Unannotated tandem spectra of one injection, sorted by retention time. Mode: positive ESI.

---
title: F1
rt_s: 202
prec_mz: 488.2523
peakList:
  118.084: 13
  143.117: 100
  144.119: 15
  171.079: 16
  171.111: 28
  172.116: 13
  187.106: 46
  187.148: 15
  200.100: 16
  215.140: 19
  229.152: 27
  347.084: 15
  378.195: 13
  400.146: 14

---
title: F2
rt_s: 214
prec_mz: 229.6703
peakList:
  84.992: 8
  97.997: 8
  107.040: 8
  115.051: 7
  118.075: 8
  129.101: 9
  142.063: 8
  177.072: 6
  183.090: 100
  184.093: 20
  188.070: 10
  192.072: 7
  208.963: 9
  228.083: 7

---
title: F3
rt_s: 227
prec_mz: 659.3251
peakList:
  129.107: 21
  201.123: 19
  227.106: 22
  230.076: 26
  231.097: 100
  232.096: 38
  298.138: 23
  299.144: 23
  316.149: 33
  344.185: 20
  345.183: 19
  383.233: 32
  401.238: 21
  659.327: 19

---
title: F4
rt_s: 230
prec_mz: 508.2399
peakList:
  120.078: 100
  121.083: 23
  136.075: 22
  183.112: 33
  187.106: 25
  201.120: 22
  217.094: 18
  229.121: 50
  230.075: 35
  242.149: 20
  298.138: 34
  314.168: 23
  332.128: 28
  344.144: 18

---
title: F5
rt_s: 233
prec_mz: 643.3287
peakList:
  132.100: 5
  171.110: 4
  209.088: 4
  229.153: 100
  230.155: 13
  231.157: 4
  245.077: 6
  286.137: 25
  287.146: 5
  302.098: 6
  387.186: 7
  415.182: 27
  416.183: 5
  643.330: 7

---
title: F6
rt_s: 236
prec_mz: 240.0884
peakList:
  102.051: 9
  115.068: 11
  140.973: 11
  147.060: 10
  148.055: 9
  157.016: 8
  179.057: 13
  180.067: 42
  180.114: 9
  189.072: 9
  193.073: 27
  194.082: 100
  194.144: 12
  195.086: 41

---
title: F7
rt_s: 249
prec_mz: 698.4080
peakList:
  213.084: 24
  213.159: 47
  214.086: 13
  298.193: 16
  302.147: 14
  326.245: 32
  327.168: 14
  355.160: 13
  373.167: 100
  375.181: 19
  423.211: 19
  458.218: 13
  486.249: 35
  522.538: 17

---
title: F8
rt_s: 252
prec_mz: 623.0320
peakList:
  136.077: 29
  183.082: 27
  211.141: 28
  258.141: 28
  302.145: 39
  308.147: 29
  312.036: 30
  321.137: 26
  366.815: 32
  382.661: 28
  415.221: 45
  433.281: 31
  508.053: 26
  623.028: 100

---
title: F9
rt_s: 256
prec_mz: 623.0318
peakList:
  119.032: 39
  120.085: 55
  129.100: 50
  185.084: 44
  198.125: 41
  203.108: 38
  211.142: 54
  215.144: 41
  249.116: 45
  271.900: 49
  300.949: 41
  411.023: 42
  483.809: 39
  623.029: 100

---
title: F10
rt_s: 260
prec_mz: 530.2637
peakList:
  110.070: 20
  155.082: 14
  156.021: 18
  161.016: 14
  167.117: 23
  201.123: 31
  205.093: 19
  286.136: 16
  302.149: 100
  303.149: 27
  324.151: 18
  349.139: 15
  360.156: 13
  488.177: 14

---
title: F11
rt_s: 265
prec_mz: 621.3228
peakList:
  201.124: 74
  203.105: 63
  242.146: 63
  263.138: 77
  356.061: 89
  357.189: 65
  358.158: 61
  405.215: 100
  412.043: 71
  433.205: 71
  453.739: 65
  515.559: 60
  604.290: 61
  621.323: 65

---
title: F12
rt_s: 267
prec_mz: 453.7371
peakList:
  120.080: 39
  129.100: 31
  143.042: 33
  157.059: 28
  184.072: 45
  202.081: 60
  202.104: 38
  203.090: 34
  229.154: 36
  230.076: 100
  280.132: 29
  281.113: 30
  298.138: 33
  417.252: 60

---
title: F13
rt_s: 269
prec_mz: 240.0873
peakList:
  98.992: 14
  117.062: 18
  124.075: 14
  128.058: 13
  153.033: 13
  159.037: 15
  179.067: 14
  180.053: 13
  193.074: 53
  194.083: 100
  195.083: 28
  202.036: 13
  211.089: 14
  226.072: 16

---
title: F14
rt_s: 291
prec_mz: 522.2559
peakList:
  162.035: 14
  187.087: 13
  188.065: 21
  199.180: 19
  200.147: 15
  205.098: 23
  227.101: 26
  238.123: 13
  302.149: 100
  303.152: 19
  326.174: 23
  389.208: 16
  399.179: 22
  442.487: 21

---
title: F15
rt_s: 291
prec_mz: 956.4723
peakList:
  174.031: 14
  211.087: 12
  234.112: 12
  302.146: 41
  303.151: 20
  326.171: 77
  556.276: 22
  627.318: 54
  628.309: 23
  637.311: 28
  655.326: 100
  656.335: 28
  902.338: 12
  956.478: 14

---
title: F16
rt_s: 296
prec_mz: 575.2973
peakList:
  120.080: 58
  219.148: 100
  220.154: 30
  247.142: 58
  248.141: 14
  288.202: 21
  320.091: 21
  361.184: 20
  413.137: 14
  421.911: 17
  476.210: 32
  503.792: 13
  511.752: 20
  568.811: 13

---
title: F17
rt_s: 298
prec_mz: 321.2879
peakList:
  140.984: 12
  146.034: 12
  152.122: 11
  164.149: 13
  198.088: 12
  205.065: 14
  217.160: 23
  226.971: 11
  233.189: 100
  234.195: 19
  236.090: 14
  245.019: 14
  269.069: 12
  277.263: 11

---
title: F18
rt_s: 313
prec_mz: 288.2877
peakList:
  96.992: 11
  97.993: 14
  106.086: 20
  107.087: 12
  119.056: 18
  127.113: 11
  170.065: 13
  172.074: 11
  176.121: 16
  184.075: 11
  247.048: 14
  249.188: 12
  270.186: 29
  288.287: 100

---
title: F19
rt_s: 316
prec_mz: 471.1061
peakList:
  103.057: 14
  143.093: 13
  177.088: 14
  216.057: 15
  245.059: 13
  247.045: 100
  248.050: 26
  249.049: 13
  253.091: 15
  275.125: 18
  348.975: 13
  353.199: 16
  361.187: 16
  406.229: 13

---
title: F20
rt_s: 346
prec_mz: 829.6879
peakList:
  144.070: 10
  184.074: 100
  185.079: 15
  204.090: 12
  264.263: 14
  278.277: 10
  284.861: 10
  437.190: 19
  544.763: 10
  618.629: 10
  638.851: 10
  689.646: 13
  704.330: 10
  704.799: 10

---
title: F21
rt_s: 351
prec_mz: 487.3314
peakList:
  136.073: 6
  159.073: 4
  170.978: 3
  183.053: 4
  242.155: 4
  244.168: 100
  245.171: 13
  246.173: 7
  261.026: 4
  321.229: 4
  331.996: 3
  350.131: 4
  419.179: 4
  485.316: 10

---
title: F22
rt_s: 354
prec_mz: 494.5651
peakList:
  132.101: 11
  138.024: 16
  186.069: 11
  186.091: 11
  187.079: 11
  211.086: 13
  240.062: 13
  261.030: 12
  316.282: 27
  334.294: 11
  358.302: 11
  389.124: 11
  437.191: 15
  494.564: 100

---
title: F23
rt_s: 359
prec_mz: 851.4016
peakList:
  119.084: 10
  184.074: 10
  193.106: 9
  239.176: 10
  279.269: 9
  280.223: 9
  304.223: 10
  437.192: 100
  438.193: 30
  439.201: 20
  440.269: 9
  476.295: 12
  755.292: 9
  807.987: 20

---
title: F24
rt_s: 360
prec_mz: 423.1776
peakList:
  110.066: 9
  142.938: 100
  146.978: 8
  160.950: 11
  177.165: 9
  182.094: 8
  184.073: 22
  212.174: 9
  254.161: 9
  295.077: 8
  296.113: 8
  312.332: 8
  332.305: 12
  361.296: 9

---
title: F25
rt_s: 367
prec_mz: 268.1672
peakList:
  145.050: 17
  154.064: 10
  158.060: 17
  159.068: 100
  172.074: 39
  173.080: 8
  183.067: 23
  184.073: 65
  185.080: 28
  186.089: 8
  196.072: 15
  198.093: 12
  199.102: 9
  210.090: 47

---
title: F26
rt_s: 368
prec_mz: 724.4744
peakList:
  131.068: 5
  142.934: 7
  184.074: 11
  276.948: 6
  295.241: 6
  310.269: 5
  328.961: 6
  337.287: 5
  339.280: 6
  361.265: 5
  437.192: 100
  438.195: 22
  569.826: 5
  666.502: 6

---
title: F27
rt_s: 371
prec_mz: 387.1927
peakList:
  129.091: 33
  130.089: 11
  138.071: 13
  158.992: 11
  175.015: 100
  193.024: 11
  231.085: 14
  236.109: 11
  237.066: 15
  253.075: 15
  270.280: 14
  331.125: 24
  331.269: 11
  335.130: 12

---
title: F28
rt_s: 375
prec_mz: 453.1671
peakList:
  98.984: 14
  112.117: 13
  136.074: 22
  165.016: 15
  196.204: 13
  228.130: 13
  257.235: 14
  290.208: 14
  295.187: 15
  313.270: 100
  314.277: 24
  357.276: 13
  450.278: 14
  450.793: 14

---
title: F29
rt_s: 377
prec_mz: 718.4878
peakList:
  184.071: 41
  251.146: 12
  282.277: 27
  283.276: 17
  301.177: 12
  303.272: 17
  304.283: 100
  305.289: 13
  357.174: 12
  437.193: 17
  438.194: 21
  577.512: 34
  578.522: 12
  705.724: 14

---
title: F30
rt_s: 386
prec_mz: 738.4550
peakList:
  184.072: 27
  185.071: 5
  209.116: 5
  264.064: 5
  323.350: 5
  437.192: 100
  438.193: 41
  439.206: 6
  473.202: 5
  484.359: 6
  525.956: 5
  536.780: 5
  575.495: 5
  602.113: 5

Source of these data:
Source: Homo sapiens
Mass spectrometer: maXis
Sample: dose: pH 8.5; treatment: culture in medium at set pH; clinical group: cystic fibrosis; material: cystic fibrosis sputum
Project: WinCF pH Experiment Dec 2015
